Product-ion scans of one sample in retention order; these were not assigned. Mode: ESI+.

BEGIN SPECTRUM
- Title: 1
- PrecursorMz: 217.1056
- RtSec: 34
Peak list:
97.0750 ... 89
99.0240 ... 75
112.0502 ... 75
113.0287 ... 106
116.0578 ... 82
118.9209 ... 95
120.0753 ... 71
123.0557 ... 171
125.0693 ... 456
126.0740 ... 148
129.1018 ... 106
130.0882 ... 82
136.9299 ... 127
137.0384 ... 78
141.0678 ... 311
151.0520 ... 134
152.0468 ... 99
154.9381 ... 78
156.0038 ... 107
158.0738 ... 72
169.0591 ... 281
170.0629 ... 72
171.8781 ... 71
172.0449 ... 75
175.8699 ... 117
180.9129 ... 85
187.0205 ... 84
217.1058 ... 999
END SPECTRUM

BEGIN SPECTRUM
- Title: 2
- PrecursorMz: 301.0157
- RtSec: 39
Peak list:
102.0895 ... 28
107.0602 ... 246
108.0682 ... 350
109.0686 ... 23
123.1132 ... 40
130.0649 ... 38
134.0726 ... 53
142.0508 ... 29
146.0713 ... 29
155.9765 ... 24
158.0721 ... 43
159.0809 ... 37
160.0834 ... 33
162.0987 ... 23
169.0629 ... 93
170.0714 ... 56
180.0355 ... 26
184.0759 ... 24
185.0820 ... 506
186.0898 ... 999
187.0941 ... 158
204.0318 ... 238
205.0380 ... 63
219.0427 ... 47
220.0533 ... 27
221.0585 ... 519
222.0659 ... 58
223.0562 ... 125
END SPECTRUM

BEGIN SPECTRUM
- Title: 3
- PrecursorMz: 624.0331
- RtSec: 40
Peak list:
351.9590 ... 21
393.9689 ... 37
413.9762 ... 28
415.9732 ... 23
455.9883 ... 28
475.9932 ... 40
477.9897 ... 61
540.0065 ... 145
541.0072 ... 22
558.0145 ... 57
622.0291 ... 999
624.0330 ... 23
END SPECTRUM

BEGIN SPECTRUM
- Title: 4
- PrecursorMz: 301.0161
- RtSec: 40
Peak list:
107.0608 ... 199
108.0678 ... 270
109.0695 ... 28
133.1028 ... 34
143.0619 ... 23
147.0565 ... 22
158.0718 ... 30
159.0799 ... 58
160.0867 ... 29
165.8751 ... 22
168.0316 ... 22
168.0560 ... 54
169.0624 ... 93
170.0712 ... 73
171.0641 ... 23
180.0351 ... 45
184.0754 ... 61
185.0827 ... 622
186.0907 ... 999
187.0941 ... 160
204.0336 ... 232
205.0358 ... 48
206.0336 ... 57
219.0417 ... 97
220.0499 ... 39
221.0584 ... 789
222.0616 ... 87
223.0550 ... 224
END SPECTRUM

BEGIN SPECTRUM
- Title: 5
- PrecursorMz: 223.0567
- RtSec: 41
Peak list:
91.9147 ... 109
95.0260 ... 104
107.0605 ... 240
108.0684 ... 546
109.0710 ... 173
110.0769 ... 159
116.0666 ... 84
119.0472 ... 87
124.0611 ... 86
130.0721 ... 89
131.0218 ... 101
135.0416 ... 89
136.8717 ... 84
136.9339 ... 129
142.8995 ... 101
159.0756 ... 146
169.0563 ... 180
170.0631 ... 87
185.0830 ... 999
186.0894 ... 780
187.0924 ... 209
194.0580 ... 86
204.0750 ... 107
207.0474 ... 91
217.0881 ... 86
219.0330 ... 91
221.0603 ... 134
223.0574 ... 127
END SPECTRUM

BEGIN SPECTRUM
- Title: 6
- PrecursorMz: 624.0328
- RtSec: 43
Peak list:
289.9444 ... 27
331.9538 ... 26
351.9615 ... 21
393.9698 ... 30
413.9757 ... 35
415.9680 ... 21
455.9859 ... 33
475.9932 ... 36
477.9894 ... 50
540.0062 ... 150
541.0079 ... 24
558.0159 ... 63
622.0289 ... 999
624.0294 ... 30
END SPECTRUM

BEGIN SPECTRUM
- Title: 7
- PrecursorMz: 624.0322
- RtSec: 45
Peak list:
331.9542 ... 26
393.9698 ... 38
413.9778 ... 22
415.9711 ... 29
455.9876 ... 32
475.9940 ... 38
477.9893 ... 66
540.0056 ... 144
541.0109 ... 22
558.0160 ... 50
622.0296 ... 999
624.0352 ... 31
END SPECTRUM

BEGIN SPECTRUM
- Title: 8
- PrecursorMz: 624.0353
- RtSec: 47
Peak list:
331.9543 ... 21
393.9701 ... 37
413.9756 ... 24
415.9731 ... 22
455.9868 ... 35
475.9921 ... 51
477.9884 ... 72
540.0056 ... 156
541.0068 ... 22
558.0191 ... 42
622.0291 ... 999
624.0348 ... 31
END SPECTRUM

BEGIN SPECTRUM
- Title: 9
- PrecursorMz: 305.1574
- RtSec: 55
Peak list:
95.0162 ... 109
105.0682 ... 119
107.0621 ... 100
107.0859 ... 94
108.0879 ... 106
116.0279 ... 106
123.0822 ... 114
132.0974 ... 97
133.0973 ... 107
136.0635 ... 101
136.0814 ... 165
142.0321 ... 177
144.0117 ... 109
145.0601 ... 143
153.0657 ... 95
157.1204 ... 132
181.0449 ... 97
185.0347 ... 106
186.0891 ... 314
199.0760 ... 189
201.1487 ... 98
208.8790 ... 112
215.0399 ... 100
221.1604 ... 109
223.0557 ... 190
242.7733 ... 101
243.1234 ... 100
305.1565 ... 999
END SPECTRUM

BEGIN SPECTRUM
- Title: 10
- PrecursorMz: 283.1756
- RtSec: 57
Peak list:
110.0738 ... 138
117.0279 ... 107
120.0820 ... 172
126.0416 ... 100
130.0641 ... 113
133.0890 ... 117
135.0263 ... 207
136.0219 ... 96
136.0775 ... 103
138.0743 ... 123
146.0551 ... 94
150.9922 ... 91
152.0581 ... 999
153.0608 ... 100
154.9197 ... 91
166.9802 ... 90
171.9221 ... 94
179.9990 ... 104
182.9113 ... 88
195.1227 ... 88
201.2142 ... 104
209.1261 ... 91
212.0597 ... 88
212.1350 ... 110
218.0146 ... 94
219.2226 ... 110
237.0351 ... 93
275.1511 ... 93
END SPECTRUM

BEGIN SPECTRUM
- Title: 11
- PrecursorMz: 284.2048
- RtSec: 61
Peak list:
110.0726 ... 107
131.0809 ... 99
135.0293 ... 175
143.0180 ... 99
152.0578 ... 999
152.0835 ... 143
153.0478 ... 105
153.0685 ... 98
158.1186 ... 120
164.0573 ... 127
173.1291 ... 101
177.0394 ... 121
179.9954 ... 184
185.8997 ... 134
186.0511 ... 112
188.0602 ... 99
189.0755 ... 124
191.9261 ... 104
196.0650 ... 104
199.8630 ... 104
200.9745 ... 96
214.9409 ... 110
244.1640 ... 112
252.1095 ... 104
256.1337 ... 99
257.2292 ... 101
260.9243 ... 115
262.1493 ... 96
END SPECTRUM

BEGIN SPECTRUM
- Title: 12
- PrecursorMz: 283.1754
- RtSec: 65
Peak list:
107.0653 ... 110
107.0880 ... 112
110.0341 ... 131
120.0838 ... 149
130.0836 ... 121
132.9582 ... 109
133.0859 ... 193
133.0916 ... 136
133.0997 ... 116
135.0282 ... 212
139.0217 ... 127
152.0577 ... 999
153.0618 ... 199
154.9156 ... 132
170.8958 ... 109
175.0850 ... 121
176.1228 ... 123
177.1319 ... 118
180.9058 ... 149
181.9125 ... 112
184.9465 ... 129
185.0941 ... 114
193.9289 ... 191
207.0784 ... 114
219.0238 ... 109
220.1151 ... 129
231.9059 ... 120
232.0452 ... 112
END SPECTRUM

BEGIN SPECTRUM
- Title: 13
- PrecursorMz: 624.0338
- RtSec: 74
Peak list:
331.9525 ... 25
393.9705 ... 41
413.9769 ... 22
415.9731 ... 20
455.9865 ... 30
475.9926 ... 37
477.9897 ... 80
540.0054 ... 160
558.0180 ... 51
622.0287 ... 999
624.0300 ... 31
END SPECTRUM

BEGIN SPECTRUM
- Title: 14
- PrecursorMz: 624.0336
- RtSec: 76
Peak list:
393.9697 ... 35
413.9762 ... 24
415.9724 ... 24
455.9866 ... 35
475.9931 ... 35
477.9875 ... 66
540.0047 ... 150
541.0062 ... 23
558.0167 ... 51
622.0293 ... 999
624.0318 ... 23
END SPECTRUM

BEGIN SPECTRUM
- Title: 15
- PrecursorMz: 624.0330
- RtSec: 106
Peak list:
331.9534 ... 23
393.9706 ... 36
413.9756 ... 22
415.9726 ... 27
455.9867 ... 25
475.9909 ... 39
477.9872 ... 58
540.0055 ... 119
558.0151 ... 50
622.0291 ... 999
624.0332 ... 28
END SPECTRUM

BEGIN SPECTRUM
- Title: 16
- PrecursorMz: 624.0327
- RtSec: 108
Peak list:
331.9536 ... 26
393.9698 ... 34
415.9715 ... 23
455.9853 ... 25
475.9912 ... 33
477.9892 ... 54
540.0048 ... 125
558.0143 ... 41
622.0289 ... 999
624.0336 ... 29
END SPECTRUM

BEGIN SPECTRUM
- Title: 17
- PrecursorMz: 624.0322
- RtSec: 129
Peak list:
331.9524 ... 28
393.9710 ... 43
413.9756 ... 28
415.9718 ... 23
455.9873 ... 27
475.9926 ... 36
477.9890 ... 61
540.0054 ... 140
541.0079 ... 26
558.0138 ... 46
622.0290 ... 999
624.0302 ... 27
END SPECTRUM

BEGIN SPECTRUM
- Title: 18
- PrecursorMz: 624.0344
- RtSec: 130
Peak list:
393.9693 ... 35
415.9692 ... 21
455.9866 ... 31
475.9931 ... 40
477.9874 ... 53
540.0051 ... 137
541.0076 ... 20
558.0154 ... 39
622.0292 ... 999
624.0332 ... 28
END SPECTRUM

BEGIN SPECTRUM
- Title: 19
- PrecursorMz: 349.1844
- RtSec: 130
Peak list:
120.0804 ... 80
120.9851 ... 111
133.0636 ... 70
140.0079 ... 70
140.0714 ... 64
167.0777 ... 66
173.0551 ... 61
181.0315 ... 78
182.1002 ... 106
188.1173 ... 67
200.0793 ... 68
202.9660 ... 73
209.0283 ... 75
211.0159 ... 83
215.1401 ... 86
225.1034 ... 70
229.9335 ... 77
261.0625 ... 70
275.0026 ... 75
281.0646 ... 75
283.0876 ... 62
286.1964 ... 74
312.1656 ... 62
316.1432 ... 64
326.8781 ... 74
329.0847 ... 153
347.2278 ... 66
349.1842 ... 999
END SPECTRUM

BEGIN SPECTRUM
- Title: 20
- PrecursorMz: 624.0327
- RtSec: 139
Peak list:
393.9696 ... 28
413.9760 ... 21
415.9726 ... 26
455.9879 ... 34
475.9931 ... 39
477.9882 ... 64
540.0053 ... 139
541.0075 ... 24
558.0140 ... 60
622.0294 ... 999
624.0316 ... 28
END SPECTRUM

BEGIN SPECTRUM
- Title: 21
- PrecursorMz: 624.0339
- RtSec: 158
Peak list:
331.9546 ... 26
393.9696 ... 33
413.9754 ... 36
415.9706 ... 28
455.9864 ... 37
475.9936 ... 34
477.9891 ... 57
540.0062 ... 136
558.0172 ... 61
622.0296 ... 999
624.0331 ... 30
END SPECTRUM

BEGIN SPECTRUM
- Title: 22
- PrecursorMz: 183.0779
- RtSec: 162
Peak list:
97.9271 ... 140
97.9693 ... 344
98.9586 ... 169
100.9306 ... 151
100.9905 ... 999
112.9900 ... 107
113.0365 ... 255
113.9620 ... 140
113.9921 ... 124
115.0518 ... 173
116.9747 ... 115
119.0027 ... 220
125.9947 ... 135
126.0445 ... 253
127.8893 ... 140
129.0496 ... 106
133.0178 ... 111
139.0519 ... 550
141.9642 ... 257
145.0185 ... 713
148.0173 ... 155
158.9094 ... 113
161.0122 ... 113
161.0625 ... 388
163.0235 ... 206
163.1799 ... 111
168.0813 ... 133
179.0312 ... 111
END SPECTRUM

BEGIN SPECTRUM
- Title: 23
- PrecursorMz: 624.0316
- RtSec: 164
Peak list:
331.9551 ... 22
393.9693 ... 45
413.9775 ... 36
415.9734 ... 28
455.9875 ... 39
475.9922 ... 46
477.9874 ... 80
540.0056 ... 160
541.0060 ... 24
558.0150 ... 58
622.0289 ... 999
624.0331 ... 32
END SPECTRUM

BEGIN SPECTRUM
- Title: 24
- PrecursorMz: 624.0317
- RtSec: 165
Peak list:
351.9602 ... 22
393.9714 ... 38
413.9745 ... 23
415.9706 ... 28
455.9871 ... 37
475.9913 ... 41
477.9891 ... 79
540.0054 ... 141
541.0089 ... 21
558.0153 ... 61
622.0296 ... 999
624.0327 ... 34
END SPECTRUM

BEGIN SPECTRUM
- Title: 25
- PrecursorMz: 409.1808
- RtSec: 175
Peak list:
116.0835 ... 106
127.0862 ... 115
129.1036 ... 218
133.0659 ... 104
136.0770 ... 175
151.0190 ... 109
151.0898 ... 136
155.0827 ... 107
173.9978 ... 110
175.0902 ... 114
205.0612 ... 110
215.1331 ... 109
233.0655 ... 160
237.1079 ... 109
244.1210 ... 120
281.0712 ... 110
282.1419 ... 106
294.2386 ... 123
313.0512 ... 109
321.2195 ... 109
326.2207 ... 110
327.1859 ... 154
327.2591 ... 106
345.1973 ... 120
373.6818 ... 120
380.2270 ... 128
392.7152 ... 120
409.1837 ... 999
END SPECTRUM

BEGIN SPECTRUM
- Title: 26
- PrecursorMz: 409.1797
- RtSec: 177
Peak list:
101.0697 ... 144
110.0683 ... 188
120.0804 ... 207
129.1023 ... 302
130.0907 ... 265
133.0567 ... 148
145.0241 ... 138
146.0985 ... 146
156.0724 ... 142
166.0847 ... 158
169.0490 ... 134
170.0585 ... 158
182.0921 ... 144
183.1505 ... 182
189.0453 ... 201
195.1084 ... 138
197.1296 ... 233
217.0851 ... 140
226.1519 ... 150
238.1344 ... 154
304.1587 ... 144
321.1390 ... 152
323.2229 ... 174
329.7991 ... 156
353.7736 ... 136
359.2581 ... 186
403.1237 ... 146
409.1827 ... 999
END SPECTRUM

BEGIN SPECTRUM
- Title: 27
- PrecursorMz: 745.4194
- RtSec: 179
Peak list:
98.0589 ... 171
143.1202 ... 149
152.0565 ... 146
223.0799 ... 146
225.1343 ... 146
233.0575 ... 155
240.1570 ... 142
248.1232 ... 235
253.1582 ... 146
315.1966 ... 158
318.1183 ... 160
378.1677 ... 153
384.1712 ... 158
416.1053 ... 144
436.6923 ... 144
442.9327 ... 165
485.2725 ... 151
536.0645 ... 144
549.6617 ... 165
554.8936 ... 151
579.2745 ... 153
622.0322 ... 181
640.6747 ... 171
664.0357 ... 153
666.6271 ... 169
679.7421 ... 144
705.9919 ... 293
745.4152 ... 999
END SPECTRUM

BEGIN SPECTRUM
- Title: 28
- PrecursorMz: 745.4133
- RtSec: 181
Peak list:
110.0715 ... 163
204.0860 ... 95
205.0953 ... 96
227.0989 ... 102
248.1193 ... 98
249.1135 ... 112
253.1657 ... 139
258.1064 ... 124
285.0977 ... 109
337.1967 ... 98
369.6961 ... 106
380.1260 ... 101
416.2877 ... 120
425.8236 ... 122
439.0839 ... 101
457.2150 ... 98
486.2770 ... 93
520.7623 ... 140
529.2564 ... 120
558.2745 ... 106
578.2223 ... 96
600.2477 ... 117
602.0197 ... 121
617.3715 ... 118
706.0128 ... 117
717.8069 ... 98
742.6867 ... 140
745.4160 ... 999
END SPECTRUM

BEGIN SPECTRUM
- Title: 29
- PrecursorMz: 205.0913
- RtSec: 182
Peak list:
100.9926 ... 396
113.0351 ... 229
113.0623 ... 121
117.0407 ... 101
119.0004 ... 167
122.0412 ... 99
124.9870 ... 156
126.0439 ... 218
130.0700 ... 89
131.0011 ... 93
138.0493 ... 103
139.0531 ... 519
141.0517 ... 200
141.9194 ... 88
142.9585 ... 107
145.0165 ... 999
148.0536 ... 101
149.0565 ... 99
155.9737 ... 92
161.0649 ... 606
162.0682 ... 106
163.0284 ... 578
164.0290 ... 89
171.0760 ... 117
181.0367 ... 142
183.0790 ... 385
187.0293 ... 143
189.0414 ... 460
END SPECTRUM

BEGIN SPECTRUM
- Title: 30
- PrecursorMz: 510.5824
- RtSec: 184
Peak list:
93.0424 ... 211
110.0717 ... 653
111.0739 ... 168
116.0706 ... 200
120.0771 ... 181
122.0710 ... 197
136.0749 ... 999
137.0779 ... 219
152.0570 ... 181
155.0809 ... 226
157.1310 ... 228
169.0990 ... 315
175.1212 ... 560
209.1037 ... 281
248.1122 ... 177
266.1269 ... 234
269.1222 ... 209
272.1142 ... 164
305.1705 ... 195
329.1447 ... 216
337.1599 ... 403
337.1954 ... 357
365.2022 ... 284
417.2508 ... 180
436.2330 ... 177
438.2431 ... 175
488.2812 ... 405
493.2715 ... 168
END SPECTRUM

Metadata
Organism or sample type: Homo sapiens
Acquired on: maXis
Sample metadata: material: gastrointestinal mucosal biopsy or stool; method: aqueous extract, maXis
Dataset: Human dataset
